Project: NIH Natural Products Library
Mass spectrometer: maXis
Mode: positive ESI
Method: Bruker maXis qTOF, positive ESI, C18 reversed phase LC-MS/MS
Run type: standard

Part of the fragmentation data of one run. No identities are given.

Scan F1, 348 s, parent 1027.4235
309.114 (100), 514.223 (23), 267.102 (20), 310.116 (18), 515.227 (9), 311.118 (3), 268.104 (3), 281.117 (2)

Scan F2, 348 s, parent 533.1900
267.101 (100), 349.106 (54), 309.113 (40), 268.107 (26), 281.115 (16), 492.213 (16), 339.092 (9), 282.122 (8), 310.114 (8), 115.011 (7), 293.046 (7), 350.116 (6), 367.081 (5), 316.076 (5), 312.704 (4), 313.845 (4), 405.750 (4), 239.111 (4), 360.191 (4), 300.127 (4), 451.953 (4), 400.125 (4), 152.196 (4), 266.218 (4), 490.210 (4), 113.927 (4), 228.096 (4), 228.738 (4), 258.088 (4), 367.114 (4), 524.136 (4), 308.999 (4), 221.912 (4), 223.028 (4), 311.114 (4), 336.229 (4)

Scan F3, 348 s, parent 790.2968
309.113 (100), 267.099 (56), 570.181 (53), 571.181 (26), 310.120 (19), 552.170 (19), 268.103 (18), 311.115 (16), 514.224 (14), 553.173 (11), 349.106 (10), 281.122 (9), 536.206 (9), 588.194 (7), 515.224 (7), 309.071 (6), 136.952 (6), 554.388 (6), 219.066 (6), 161.093 (6), 538.458 (6), 437.220 (6), 257.759 (5), 516.225 (5), 346.851 (5), 310.308 (5), 378.264 (5), 458.727 (5), 127.990 (5), 400.487 (5), 574.157 (5), 566.127 (5), 757.818 (5), 480.223 (4), 491.873 (4), 589.193 (4)

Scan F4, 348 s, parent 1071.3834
558.186 (100), 536.206 (39), 559.192 (31), 537.212 (23), 514.193 (21), 490.195 (10), 560.190 (10), 515.192 (9), 558.248 (7), 538.200 (7), 491.192 (7), 477.301 (6), 233.893 (5), 264.098 (5), 557.715 (5), 299.067 (5), 441.998 (5), 554.177 (5), 400.204 (5), 391.130 (4), 539.308 (4), 574.163 (4), 590.140 (4), 430.760 (4), 248.104 (4), 817.759 (4), 276.297 (4), 819.750 (4), 414.168 (4), 425.468 (4), 466.106 (4), 328.836 (4), 483.522 (4), 506.055 (4), 509.845 (4), 810.734 (4)

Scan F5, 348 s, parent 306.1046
267.100 (100), 249.098 (54), 237.103 (48), 215.063 (47), 163.029 (46), 109.912 (42), 156.081 (42), 199.211 (41), 255.097 (41), 143.094 (40), 211.100 (40), 153.074 (38), 228.074 (38), 130.079 (37), 212.238 (37), 211.077 (37), 141.063 (34), 263.032 (34), 131.082 (33), 225.006 (33), 230.050 (33), 178.920 (32), 239.104 (32), 264.173 (32), 186.056 (30), 272.095 (30), 179.091 (28), 213.234 (28), 287.886 (27), 252.118 (26), 255.174 (24), 129.068 (23), 224.099 (23), 261.260 (21), 268.115 (21), 138.005 (16)

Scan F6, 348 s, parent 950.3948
536.201 (100), 537.206 (64), 437.196 (50), 558.186 (47), 560.176 (46), 349.114 (45), 538.204 (40), 530.063 (40), 266.111 (38), 565.247 (33), 743.260 (33), 294.127 (32), 803.276 (32), 539.220 (30), 303.110 (29), 552.156 (29), 438.327 (28), 521.719 (28), 570.145 (28), 434.759 (27), 343.137 (26), 492.208 (26), 948.537 (26), 803.203 (26), 534.075 (25), 570.188 (24), 574.159 (24), 362.947 (23), 539.160 (23), 571.191 (23), 881.274 (23), 392.312 (22), 438.194 (22), 182.982 (21), 490.228 (21), 529.925 (21)

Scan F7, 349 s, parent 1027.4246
309.114 (100), 514.222 (39), 267.107 (31), 310.116 (25), 281.117 (15), 515.221 (13), 405.867 (6), 244.053 (6), 648.213 (6), 913.897 (6), 731.087 (6), 308.981 (5), 516.259 (5), 309.058 (5), 872.339 (5), 244.084 (5), 454.191 (5), 503.793 (5), 263.181 (5), 269.094 (5), 308.222 (5), 536.185 (5), 610.504 (5), 536.217 (5), 268.101 (4), 166.095 (4), 387.906 (4), 714.877 (4), 782.670 (4), 894.536 (4), 390.010 (4), 307.775 (4), 421.165 (4), 563.210 (4), 740.069 (4), 558.185 (4)

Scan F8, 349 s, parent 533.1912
349.109 (100), 267.101 (70), 483.658 (27), 309.116 (26), 241.068 (24), 319.868 (22), 359.932 (19), 490.213 (19), 490.187 (19), 367.012 (18), 219.037 (18), 325.966 (17), 490.273 (17), 492.228 (17), 209.139 (17), 132.996 (16), 493.208 (16), 391.297 (16), 268.116 (16), 321.961 (16), 284.295 (15), 310.119 (15), 464.509 (15), 516.225 (15), 353.085 (15), 398.403 (15), 233.097 (14), 274.109 (14), 401.062 (14), 501.414 (14), 531.389 (14), 220.873 (14), 267.142 (14), 283.115 (14), 377.101 (13), 383.084 (13)

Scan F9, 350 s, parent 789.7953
310.116 (100), 456.017 (95), 585.990 (93), 309.114 (80), 525.062 (75), 490.201 (68), 514.233 (68), 505.138 (66), 571.183 (66), 621.168 (66), 666.773 (66), 558.183 (61), 574.160 (61), 709.481 (59), 464.758 (57), 537.384 (57), 584.998 (55), 570.203 (52), 734.265 (50), 479.200 (43), 140.014 (39), 747.119 (39), 570.151 (32), 480.460 (11), 528.770 (11)

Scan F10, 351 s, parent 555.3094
289.160 (100), 233.088 (50), 226.915 (32), 327.077 (32), 335.131 (32), 490.177 (31), 490.228 (29), 164.910 (28), 360.830 (28), 248.099 (27), 292.202 (27), 303.922 (27), 107.966 (25), 444.814 (25), 146.994 (24), 388.204 (23), 524.205 (23), 316.180 (21), 213.918 (20), 261.144 (19), 287.202 (19), 441.839 (19), 238.872 (19), 288.803 (19), 313.178 (19), 363.797 (19), 449.292 (18), 400.153 (17), 401.037 (17), 291.189 (17), 472.219 (17), 553.320 (17), 328.093 (16), 400.392 (13), 371.260 (11)

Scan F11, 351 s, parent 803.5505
537.393 (100), 538.391 (65), 609.683 (40), 493.698 (36), 539.406 (31), 553.180 (31), 703.006 (31), 291.192 (31), 536.221 (31), 537.313 (31), 630.053 (30), 218.919 (29), 365.188 (29), 558.200 (29), 228.961 (28), 707.208 (28), 289.154 (27), 451.797 (26), 233.091 (25), 235.210 (25), 349.120 (25), 493.070 (25), 722.779 (24), 601.738 (23), 623.729 (22), 557.993 (21), 694.441 (21), 776.728 (20), 552.188 (19), 602.216 (19), 618.794 (16), 677.143 (14), 422.321 (14), 434.457 (12), 539.129 (12), 691.355 (11)

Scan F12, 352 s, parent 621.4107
621.415 (100), 287.978 (24), 619.403 (22), 364.830 (20), 578.340 (17), 107.968 (17), 190.131 (17), 402.945 (16), 208.236 (15), 275.065 (15), 242.965 (14), 324.068 (14), 525.003 (14), 186.918 (13), 255.063 (13), 510.700 (13), 558.210 (13), 242.925 (13), 322.072 (13), 349.109 (13), 161.979 (12), 310.242 (12), 377.851 (12), 270.237 (12), 537.388 (12), 540.257 (12), 337.102 (11), 231.907 (10), 409.153 (10), 525.591 (10), 536.180 (10), 571.188 (10), 539.388 (8), 605.185 (6), 157.189 (2)

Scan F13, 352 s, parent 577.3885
577.389 (100), 382.025 (22), 378.416 (20), 219.101 (19), 364.443 (19), 473.137 (19), 289.114 (18), 478.855 (18), 133.102 (17), 255.931 (17), 121.024 (16), 153.072 (16), 231.065 (16), 222.743 (15), 515.063 (15), 341.917 (12), 349.187 (12), 444.017 (12), 210.887 (12), 459.218 (12), 385.659 (11), 246.968 (11), 321.151 (11), 248.874 (9), 347.141 (7), 370.835 (7), 572.168 (5), 448.453 (3), 234.277 (3), 497.804 (2)

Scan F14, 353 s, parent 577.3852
577.391 (100), 128.956 (44), 465.248 (39), 449.132 (36), 575.424 (36), 253.118 (35), 481.132 (32), 315.986 (29), 445.315 (29), 489.251 (29), 359.200 (27), 279.883 (26), 573.164 (26), 475.044 (22), 306.032 (20), 341.244 (20), 401.114 (19), 312.877 (18), 343.148 (17), 513.083 (16), 296.861 (14), 380.820 (13), 255.817 (10), 205.006 (4)

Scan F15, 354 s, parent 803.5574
537.396 (100), 801.495 (97), 538.397 (68), 344.931 (67), 553.213 (52), 373.134 (48), 659.767 (48), 357.143 (46), 561.742 (45), 569.068 (45), 537.224 (44), 345.130 (43), 673.998 (43), 264.957 (42), 655.026 (42), 457.872 (41), 158.961 (40), 413.861 (38), 551.838 (38), 536.213 (37), 235.128 (36), 544.253 (36), 330.893 (35), 682.016 (32), 801.598 (31), 298.912 (30), 487.206 (30), 545.856 (30), 557.284 (30), 800.691 (30), 414.886 (29), 503.927 (29), 600.821 (29), 553.672 (27), 391.336 (26), 514.820 (26)

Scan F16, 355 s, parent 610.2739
363.161 (100), 405.175 (79), 364.162 (33), 406.174 (23), 365.158 (18), 377.180 (14), 565.290 (10), 215.131 (10), 407.176 (9), 327.870 (9), 123.040 (8), 309.145 (8), 252.153 (7), 107.970 (7), 337.197 (7), 525.774 (7), 363.114 (7), 566.152 (7), 168.890 (6), 186.094 (6), 340.127 (6), 184.136 (6), 306.366 (6), 380.218 (6), 211.926 (6), 335.159 (5), 342.050 (5), 363.383 (5), 179.075 (5), 214.171 (5), 256.240 (5), 269.214 (5), 294.855 (5), 361.761 (5), 495.061 (5), 281.119 (5)

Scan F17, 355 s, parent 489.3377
489.339 (100), 311.913 (21), 386.770 (20), 206.125 (20), 365.142 (20), 323.141 (18), 419.989 (16), 407.854 (15), 401.161 (15), 327.103 (15), 131.084 (14), 419.185 (14), 427.248 (14), 487.399 (13), 392.806 (12), 445.163 (4)

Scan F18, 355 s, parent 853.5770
853.589 (100), 571.939 (34), 332.924 (30), 313.193 (27), 417.358 (27), 425.863 (27), 480.822 (25), 732.653 (25), 243.947 (23), 683.466 (21), 640.765 (21), 177.043 (20), 519.082 (20), 655.713 (20), 808.023 (20), 766.055 (20), 676.051 (19), 528.337 (18), 312.211 (18), 442.886 (18), 455.817 (17), 605.420 (16), 619.026 (16), 270.981 (16), 151.948 (15), 803.954 (15), 236.954 (15), 655.122 (15), 825.387 (13), 335.959 (12), 286.046 (11), 314.096 (11), 848.128 (11), 572.720 (11), 777.816 (11), 498.913 (9)

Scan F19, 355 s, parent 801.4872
801.495 (100), 410.120 (23), 133.983 (21), 604.069 (20), 421.275 (20), 217.109 (19), 605.895 (19), 135.007 (19), 479.252 (19), 287.097 (18), 537.424 (18), 261.086 (17), 537.381 (17), 184.101 (16), 648.197 (16), 386.144 (16), 387.322 (16), 452.805 (16), 581.710 (16), 645.691 (16), 367.161 (15), 465.127 (15), 481.036 (15), 709.056 (15), 274.142 (15), 476.832 (15), 538.393 (14), 539.402 (14), 719.322 (14), 219.078 (14), 476.324 (14), 337.106 (14), 478.877 (14), 514.950 (14), 649.257 (13), 736.040 (13)

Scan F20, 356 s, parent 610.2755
363.159 (100), 405.171 (53), 406.174 (17), 364.168 (15), 363.088 (12), 311.825 (10), 407.176 (10), 186.186 (9), 294.715 (9), 362.905 (9), 340.142 (9), 371.164 (8), 196.792 (8), 342.871 (8), 190.123 (7), 296.885 (7), 343.151 (7), 408.658 (7), 188.827 (7), 335.167 (7), 459.043 (7), 315.176 (7), 383.068 (7), 607.400 (7), 199.043 (6), 405.001 (6), 284.231 (6), 365.178 (6), 405.061 (6), 375.772 (6), 502.873 (6), 522.530 (6), 567.346 (6), 307.168 (6), 364.260 (6), 548.104 (5)

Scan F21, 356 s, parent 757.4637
757.472 (100), 467.952 (21), 468.977 (18), 152.941 (18), 307.140 (17), 443.669 (17), 149.050 (16), 371.168 (16), 459.346 (16), 471.255 (16), 559.184 (16), 123.936 (15), 156.952 (15), 407.199 (15), 565.541 (15), 627.010 (15), 288.921 (14), 398.685 (13), 449.267 (13), 519.114 (13), 290.337 (13), 452.267 (13), 654.226 (13), 488.067 (13), 632.439 (12), 488.212 (12), 613.794 (12), 214.116 (11), 419.231 (10), 755.476 (10), 578.311 (10), 429.101 (9), 618.056 (9), 654.263 (8), 413.003 (8), 269.306 (6)

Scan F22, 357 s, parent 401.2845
283.263 (100), 401.289 (89), 167.005 (58), 309.184 (57), 133.060 (52), 120.873 (48), 345.178 (47), 291.124 (46), 358.148 (46), 157.022 (41), 173.080 (40), 187.146 (38), 296.302 (38), 258.075 (30), 223.192 (27), 336.850 (26), 286.339 (25), 399.278 (25), 373.911 (11)

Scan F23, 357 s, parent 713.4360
371.164 (100), 215.093 (85), 440.142 (85), 259.122 (69), 408.172 (69), 216.110 (68), 243.127 (68), 426.056 (65), 499.251 (63), 199.096 (62), 227.110 (62), 391.186 (60), 538.025 (60), 287.144 (59), 374.157 (57), 135.001 (56), 503.230 (56), 590.779 (56), 291.943 (54), 419.178 (54), 535.844 (54), 558.191 (54), 416.464 (53), 479.252 (51), 156.071 (50), 271.154 (50), 349.195 (50), 125.962 (49), 642.353 (49), 400.862 (47), 653.213 (47), 696.373 (47), 632.274 (46), 588.257 (44), 593.709 (44), 532.775 (43)

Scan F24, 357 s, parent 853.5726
853.579 (100), 807.991 (52), 176.972 (37), 359.792 (32), 538.902 (32), 605.087 (32), 408.196 (30), 443.179 (30), 537.393 (29), 292.076 (28), 407.179 (28), 670.422 (27), 710.318 (27), 629.095 (26), 117.986 (25), 660.175 (25), 648.217 (23), 420.226 (22), 343.140 (22), 403.289 (21), 350.896 (20), 469.908 (20), 499.157 (20), 806.253 (19), 653.254 (18), 510.219 (18), 519.772 (18), 479.352 (17), 337.109 (16), 334.207 (14), 532.178 (14), 360.373 (14), 808.962 (13), 564.959 (12), 586.192 (12), 748.719 (12)

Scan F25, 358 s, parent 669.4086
216.104 (100), 460.772 (88), 331.175 (84), 142.080 (83), 586.193 (79), 184.107 (76), 267.119 (76), 565.764 (76), 550.105 (74), 459.091 (72), 232.174 (71), 354.878 (71), 407.182 (71), 448.036 (71), 141.054 (69), 171.073 (69), 155.070 (67), 485.227 (67), 200.106 (64), 435.209 (64), 563.423 (64), 199.099 (62), 371.153 (62), 419.235 (62), 220.932 (60), 287.158 (60), 335.799 (59), 375.202 (59), 453.843 (59), 572.140 (59), 215.096 (55), 232.098 (55), 499.189 (55), 422.846 (53), 473.224 (53), 514.386 (53)

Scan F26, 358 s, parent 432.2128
217.094 (100), 278.085 (69), 331.107 (61), 219.075 (60), 310.119 (58), 344.132 (53), 358.146 (53), 370.145 (51), 271.107 (49), 302.082 (48), 238.092 (47), 107.087 (45), 283.098 (45), 121.068 (43), 338.870 (43), 348.129 (43), 248.726 (42), 109.102 (42), 308.107 (42), 320.132 (42), 222.103 (41), 181.017 (40), 249.087 (39), 292.117 (39), 196.993 (38), 290.115 (38), 317.112 (38), 344.203 (38), 265.965 (37), 290.069 (37), 304.142 (37), 316.129 (37), 250.095 (36), 107.002 (36), 279.084 (36), 280.098 (36)

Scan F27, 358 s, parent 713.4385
713.447 (100), 274.132 (16), 625.382 (16), 448.099 (16), 220.941 (15), 293.060 (15), 201.070 (15), 371.115 (14), 397.292 (14), 654.858 (14), 287.145 (14), 392.203 (13), 112.036 (13), 579.130 (13), 584.912 (13), 613.119 (12), 135.045 (12), 649.734 (12), 198.176 (11), 522.949 (11), 472.202 (11), 651.384 (11), 309.051 (11), 326.883 (10), 358.161 (10), 371.168 (10), 529.963 (10), 215.119 (10), 372.174 (10), 397.332 (10), 418.999 (10), 243.935 (9), 611.297 (9), 243.121 (9), 128.960 (9), 262.197 (9)

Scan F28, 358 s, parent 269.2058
98.984 (100), 223.106 (52), 238.126 (45), 193.088 (44), 243.059 (37)

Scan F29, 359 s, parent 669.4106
537.398 (100), 317.204 (92), 463.138 (86), 199.106 (78), 387.142 (78), 226.945 (76), 302.896 (76), 291.121 (75), 419.232 (75), 489.282 (75), 186.165 (70), 654.236 (70), 223.091 (63), 421.202 (63), 282.128 (59), 304.887 (59), 565.291 (59), 215.087 (58), 224.112 (58), 311.280 (58), 605.406 (58), 377.433 (53), 416.851 (51), 660.416 (47), 443.167 (44), 454.174 (44), 371.149 (41), 442.300 (41), 579.734 (39), 184.069 (36), 498.820 (36), 499.206 (34), 352.961 (32), 487.764 (31), 472.752 (24), 463.279 (17)

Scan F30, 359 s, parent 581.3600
581.369 (100), 347.171 (12), 331.179 (10), 347.159 (10), 171.062 (7), 242.956 (6), 274.172 (6), 539.661 (6), 415.207 (6), 502.512 (6), 243.127 (6), 130.020 (6), 275.128 (6), 469.236 (6), 482.832 (5), 322.744 (5), 245.123 (5), 247.081 (5), 287.151 (5), 458.865 (5), 579.330 (5), 218.943 (5), 267.978 (5), 306.314 (5), 307.904 (5), 127.033 (5), 282.268 (5), 422.232 (5), 332.238 (4), 259.116 (4), 397.026 (4), 431.252 (4), 371.172 (4), 432.708 (4), 320.256 (4), 473.146 (4)

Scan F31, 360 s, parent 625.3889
407.199 (100), 310.873 (85), 375.977 (77), 161.020 (75), 371.168 (64), 218.928 (63), 115.073 (62), 170.092 (59), 301.152 (59), 111.046 (58), 162.054 (56), 290.965 (56), 186.086 (55), 213.138 (53), 375.212 (53), 230.119 (51), 391.210 (51), 472.405 (49), 622.393 (49), 188.059 (45), 365.150 (44), 373.230 (44), 437.016 (44), 170.966 (42), 570.203 (42), 569.310 (41), 309.951 (40), 303.128 (38), 514.273 (37), 396.831 (36), 467.482 (36), 486.810 (34), 375.182 (33), 389.138 (32), 569.058 (32), 482.206 (30)

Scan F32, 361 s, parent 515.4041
309.115 (100), 143.021 (79), 143.089 (78), 267.105 (70), 268.103 (68), 206.113 (63), 115.015 (51), 122.070 (50), 221.047 (44), 310.099 (42), 176.855 (41), 121.063 (39), 142.940 (39), 160.119 (39), 390.667 (39), 144.098 (37), 270.126 (37), 206.047 (36), 310.129 (36), 141.066 (33), 379.140 (31), 391.166 (31), 269.120 (30), 371.158 (30), 499.264 (30), 420.189 (30), 270.169 (29), 281.116 (29), 207.889 (27), 267.835 (26), 324.107 (25), 456.190 (25), 269.015 (23), 280.985 (23), 300.114 (19), 268.017 (17)

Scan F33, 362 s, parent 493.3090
493.313 (100), 437.199 (12), 383.155 (12), 470.223 (10), 153.094 (10), 357.156 (9), 127.035 (9), 358.166 (9), 430.137 (8), 405.097 (8), 208.118 (8), 320.901 (8), 215.087 (8), 230.110 (8), 335.682 (8), 482.276 (8), 129.986 (7), 233.079 (7), 142.053 (7), 232.141 (7), 382.114 (7), 399.409 (7), 220.063 (7), 288.772 (7), 428.137 (7), 172.071 (7), 182.995 (7), 365.077 (7), 136.094 (7), 256.999 (7), 365.153 (7), 151.985 (7), 186.091 (7), 331.168 (6), 406.147 (6), 419.175 (6)

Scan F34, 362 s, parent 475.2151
390.170 (100), 391.170 (51), 349.104 (41), 369.149 (22), 351.126 (18), 350.109 (12), 215.023 (11), 187.972 (10), 405.153 (10), 427.190 (9), 473.353 (9), 425.189 (9), 268.095 (8), 255.053 (8), 195.888 (8), 320.342 (8), 283.101 (8), 237.990 (8), 187.111 (7), 308.134 (7), 390.061 (7), 156.999 (7), 212.842 (7), 309.138 (7), 259.067 (7), 424.186 (7), 227.005 (7), 255.107 (7), 391.015 (7), 392.202 (6), 392.162 (6), 199.032 (6), 372.147 (6), 406.163 (6), 354.144 (6), 393.204 (6)

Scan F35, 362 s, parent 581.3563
112.055 (100), 244.952 (93), 245.011 (90), 306.171 (89), 358.149 (75), 230.107 (74), 543.133 (72), 263.049 (66), 369.043 (66), 485.678 (66), 439.212 (62), 317.073 (61), 329.168 (61), 182.917 (56), 387.122 (56), 287.067 (52), 436.975 (52), 579.379 (49), 578.268 (48), 332.894 (46), 357.139 (41), 385.179 (38), 532.118 (38), 267.122 (33), 427.149 (31), 578.814 (31), 223.879 (30), 576.618 (28), 537.129 (26), 571.282 (26), 170.157 (25), 418.905 (21), 128.037 (18), 200.092 (16)

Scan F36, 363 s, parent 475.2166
390.169 (100), 349.108 (56), 391.174 (39), 267.102 (24), 392.171 (16), 351.133 (15), 405.162 (15), 350.108 (14), 366.155 (9), 308.134 (9), 268.122 (9), 213.089 (8), 283.092 (8), 346.111 (8), 338.112 (7), 369.728 (7), 472.938 (7), 109.025 (7), 209.015 (7), 369.140 (7), 372.153 (7), 271.975 (7), 289.097 (7), 291.135 (7), 336.325 (7), 351.096 (7), 384.078 (7), 394.176 (7), 427.220 (7), 373.169 (7), 423.181 (7), 170.085 (6), 184.226 (6), 305.935 (6), 369.912 (6), 387.153 (6)

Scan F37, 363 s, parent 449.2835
267.101 (100), 309.115 (49), 281.118 (21), 369.151 (17), 351.134 (14), 281.173 (13), 209.960 (12), 273.010 (12), 210.965 (12), 254.999 (12), 239.099 (12), 333.058 (11), 355.186 (10), 337.161 (9), 368.703 (9), 383.146 (9), 368.088 (9), 365.148 (9), 401.169 (9), 222.975 (8), 419.170 (8), 437.181 (8), 357.162 (8), 387.150 (8), 309.167 (8), 405.146 (8), 156.885 (7), 278.051 (7), 417.375 (7), 363.096 (6), 423.177 (6), 121.952 (6), 406.212 (6), 422.118 (6), 264.753 (6), 282.095 (6)

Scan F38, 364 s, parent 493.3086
493.313 (100), 326.107 (24), 170.176 (23), 175.978 (23), 219.105 (23), 445.155 (23), 268.950 (23), 482.233 (23), 216.037 (22), 254.990 (22), 372.159 (22), 432.138 (22), 208.050 (21), 314.982 (20), 277.003 (19), 151.196 (19), 357.151 (19), 235.938 (18), 421.206 (18), 230.936 (18), 365.135 (18), 406.136 (18), 349.057 (17), 149.053 (16), 196.011 (16), 348.827 (16), 105.875 (15), 232.089 (15), 446.719 (15), 329.841 (14), 437.190 (14), 312.856 (13), 303.033 (12), 238.989 (12), 363.145 (12), 447.169 (11)

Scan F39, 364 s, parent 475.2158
349.108 (100), 351.129 (75), 405.162 (59), 391.167 (58), 241.085 (57), 390.169 (57), 369.145 (45), 289.175 (41), 370.172 (41), 308.137 (41), 330.098 (39), 222.966 (36), 279.011 (33), 344.181 (33), 309.132 (33), 132.084 (32), 371.145 (31), 152.069 (30), 213.095 (30), 306.140 (30), 349.150 (30), 423.173 (30), 461.264 (29), 225.003 (28), 277.006 (28), 406.157 (28), 289.084 (28), 227.104 (27), 255.104 (27), 350.114 (27), 405.206 (27), 392.140 (26), 249.056 (25), 444.332 (25), 172.121 (25), 392.183 (25)

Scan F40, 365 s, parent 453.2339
267.104 (100), 268.108 (54), 405.195 (42), 281.112 (38), 215.779 (37), 310.112 (37), 267.008 (34), 357.158 (32), 140.153 (32), 330.058 (32), 128.069 (31), 389.166 (29), 371.165 (28), 413.161 (28), 405.150 (27), 451.244 (27), 282.120 (26), 309.107 (26), 371.140 (25), 250.046 (24), 299.101 (24), 102.950 (23), 239.112 (23), 388.173 (21), 228.940 (20), 347.130 (19), 419.182 (19), 248.093 (19), 337.168 (15), 369.143 (15), 265.310 (14), 387.170 (14), 423.173 (13), 358.140 (11), 172.115 (9), 390.360 (9)
